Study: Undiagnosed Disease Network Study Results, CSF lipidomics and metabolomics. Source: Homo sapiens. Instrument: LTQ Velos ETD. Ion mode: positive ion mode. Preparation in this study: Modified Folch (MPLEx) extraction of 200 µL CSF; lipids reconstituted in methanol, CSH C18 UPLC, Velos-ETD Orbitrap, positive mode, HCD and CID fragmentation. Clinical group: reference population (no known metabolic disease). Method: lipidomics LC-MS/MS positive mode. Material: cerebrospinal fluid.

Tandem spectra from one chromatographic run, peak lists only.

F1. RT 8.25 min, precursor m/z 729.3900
Very strong, > 70 %:
670.4002
Medium, 10–30 %:
669.4329 671.4028

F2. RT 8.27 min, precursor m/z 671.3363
Very strong, > 70 %:
370.1859 614.2725 615.2758
Strong, 30–70 %:
369.1826 371.1884 558.2099 559.2123 671.3389
Medium, 10–30 %:
181.0261 283.1093 313.1199 314.1235 557.2069 613.2682
Weak, ≤ 10 %:
182.0294 245.0936 284.1127 315.1254

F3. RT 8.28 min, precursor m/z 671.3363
Very strong, > 70 %:
614.3550
Strong, 30–70 %:
615.2260
Medium, 10–30 %:
613.4537
Weak, ≤ 10 %:
369.2132 370.2166 558.2510 559.2839

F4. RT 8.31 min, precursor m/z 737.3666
Very strong, > 70 %:
613.2682 669.3309
Strong, 30–70 %:
369.1823 557.2061
Medium, 10–30 %:
313.1196
Weak, ≤ 10 %:
181.0262 245.0932 283.1095

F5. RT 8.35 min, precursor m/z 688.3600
Very strong, > 70 %:
184.0733
Strong, 30–70 %:
505.3469 629.3405
Medium, 10–30 %:
133.0853 343.2869 349.3046 557.1769
Weak, ≤ 10 %:
154.1243 261.7656 364.2700 393.0414 477.2772 542.7878

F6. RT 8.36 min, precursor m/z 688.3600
Very strong, > 70 %:
671.4045
Strong, 30–70 %:
629.3699
Medium, 10–30 %:
628.2209
Weak, ≤ 10 %:
184.1575 397.2881 471.2209 503.3412 505.4158 630.3581 631.2477 645.5524 670.3890 679.5275

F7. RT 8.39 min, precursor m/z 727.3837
Very strong, > 70 %:
613.2684 669.3318
Strong, 30–70 %:
369.1822
Medium, 10–30 %:
427.1877 557.2080
Weak, ≤ 10 %:
94.9551 159.8960 267.1683 304.7235 333.1021 444.2498 624.7086 634.5466 638.3810 656.9507 671.2641

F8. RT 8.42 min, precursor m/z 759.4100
Very strong, > 70 %:
401.2085
Strong, 30–70 %:
701.3579
Medium, 10–30 %:
245.0937 402.2117 702.3607
Weak, ≤ 10 %:
241.0623 301.1561 371.1980

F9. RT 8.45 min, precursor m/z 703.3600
Very strong, > 70 %:
402.2122
Strong, 30–70 %:
245.0939 401.2090 403.2147
Medium, 10–30 %:
189.0312 241.0627 242.0661 246.0970
Weak, ≤ 10 %:
101.0595 190.0346 243.0679 247.0992 301.1563 302.1599

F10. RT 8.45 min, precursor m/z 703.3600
Very strong, > 70 %:
401.4071 402.1612
Medium, 10–30 %:
403.0309
Weak, ≤ 10 %:
189.1946 241.2078 245.2220 371.2889 372.2900 646.3569

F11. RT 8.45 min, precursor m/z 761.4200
Very strong, > 70 %:
401.2085 402.2117
Medium, 10–30 %:
241.0621 245.0936 246.0964 403.2146 702.3612 703.3651
Weak, ≤ 10 %:
189.0317 242.0657 372.2012 693.3128 694.3148 695.3169

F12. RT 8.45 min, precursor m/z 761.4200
Very strong, > 70 %:
702.4410
Medium, 10–30 %:
701.6917 703.3287

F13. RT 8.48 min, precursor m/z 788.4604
Very strong, > 70 %:
401.2086
Medium, 10–30 %:
241.0629 245.0939
Weak, ≤ 10 %:
161.1366 189.0306 196.1916 261.9515 301.1537 356.4110 371.1976 692.0283 695.3171 701.3588 733.8047

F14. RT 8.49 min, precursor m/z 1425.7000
Very strong, > 70 %:
724.3922
Strong, 30–70 %:
723.4245 725.3829

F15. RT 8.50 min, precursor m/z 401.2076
Very strong, > 70 %:
245.0723
Strong, 30–70 %:
189.0570
Weak, ≤ 10 %:
241.1356 301.1488 345.1151

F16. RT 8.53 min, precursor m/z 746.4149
Very strong, > 70 %:
401.2086
Medium, 10–30 %:
241.0625 245.0937
Weak, ≤ 10 %:
189.0311 301.1560 371.1982 402.2115 701.3584

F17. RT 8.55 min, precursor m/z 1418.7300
Very strong, > 70 %:
1274.9097 1333.5092
Strong, 30–70 %:
717.3400 1103.4679 1117.3121 1350.5209 1357.7686
Medium, 10–30 %:
651.2303 690.2021 718.4217 1039.1154 1101.5242 1211.8820 1274.1749 1318.6215 1373.9545 1386.8846 1398.7112

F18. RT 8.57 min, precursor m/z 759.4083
Very strong, > 70 %:
401.2085
Medium, 10–30 %:
241.0630 245.0937 701.3568
Weak, ≤ 10 %:
189.0308 301.1564 371.1968

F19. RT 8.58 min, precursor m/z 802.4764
Very strong, > 70 %:
701.3395
Strong, 30–70 %:
739.2937
Medium, 10–30 %:
709.2720 742.3182
Weak, ≤ 10 %:
712.2411 740.2908 741.4192 785.5722

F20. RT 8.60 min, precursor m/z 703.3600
Very strong, > 70 %:
402.2119
Strong, 30–70 %:
245.0937 401.2086 403.2145
Medium, 10–30 %:
189.0310 241.0625 242.0658 246.0969
Weak, ≤ 10 %:
101.0594 190.0345 243.0678 247.0990 301.1564 302.1599

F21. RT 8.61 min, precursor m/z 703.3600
Very strong, > 70 %:
401.3725 402.2038
Medium, 10–30 %:
403.1111
Weak, ≤ 10 %:
189.0299 241.0746 245.0798 246.2003 371.2473 372.2290 646.3102 647.3102

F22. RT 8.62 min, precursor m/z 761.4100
Very strong, > 70 %:
401.2087 402.2117
Medium, 10–30 %:
241.0615 245.0936 403.2146 702.3600
Weak, ≤ 10 %:
184.0720 246.0971 301.1600 372.2034 411.1157 451.0514 466.4115 494.3148 685.9592 693.3170 694.3159 703.3694

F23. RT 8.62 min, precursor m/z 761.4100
Very strong, > 70 %:
702.4138
Strong, 30–70 %:
703.3709
Medium, 10–30 %:
701.4397

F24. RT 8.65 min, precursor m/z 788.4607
Very strong, > 70 %:
401.2086
Medium, 10–30 %:
241.0624 245.0940
Weak, ≤ 10 %:
119.9479 260.1730 357.8478 391.8757 411.4463 466.2029 625.9692 665.7545 701.3520

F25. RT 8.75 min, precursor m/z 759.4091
Very strong, > 70 %:
401.2086
Medium, 10–30 %:
241.0623 245.0940 701.3594
Weak, ≤ 10 %:
189.0307 301.1572 371.1981 576.4104 691.2989

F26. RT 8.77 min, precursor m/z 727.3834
Very strong, > 70 %:
669.3730
Medium, 10–30 %:
670.3342 671.3433
Weak, ≤ 10 %:
427.2898 428.1828 613.2695 668.4487 699.5555 708.0613 709.6224

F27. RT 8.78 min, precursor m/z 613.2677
Very strong, > 70 %:
313.1199 557.2068
Strong, 30–70 %:
613.2690
Medium, 10–30 %:
283.1094 369.1826
Weak, ≤ 10 %:
181.0261 189.0312 227.0471 245.0939 257.0576 297.1252 327.1358 501.1443

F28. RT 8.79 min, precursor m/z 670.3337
Very strong, > 70 %:
370.1857 614.2720 615.2756
Strong, 30–70 %:
369.1824 371.1882 558.2096 559.2118 670.3349
Medium, 10–30 %:
181.0260 283.1091 284.1125 313.1197 314.1233 557.2067 613.2668
Weak, ≤ 10 %:
182.0292 245.0936 315.1258

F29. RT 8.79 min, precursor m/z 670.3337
Very strong, > 70 %:
614.3884
Strong, 30–70 %:
615.1962
Medium, 10–30 %:
613.7159
Weak, ≤ 10 %:
369.2299 370.2354 557.2647 558.2485 559.2293

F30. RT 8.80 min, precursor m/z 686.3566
Very strong, > 70 %:
669.4524
Strong, 30–70 %:
627.6209
Medium, 10–30 %:
630.4359 668.8438
Weak, ≤ 10 %:
343.3635 368.3379 401.2655 416.8389 468.2498 497.6667 612.3273 626.5106 629.4037 651.6298 652.6564 656.6801 670.1183 677.1290
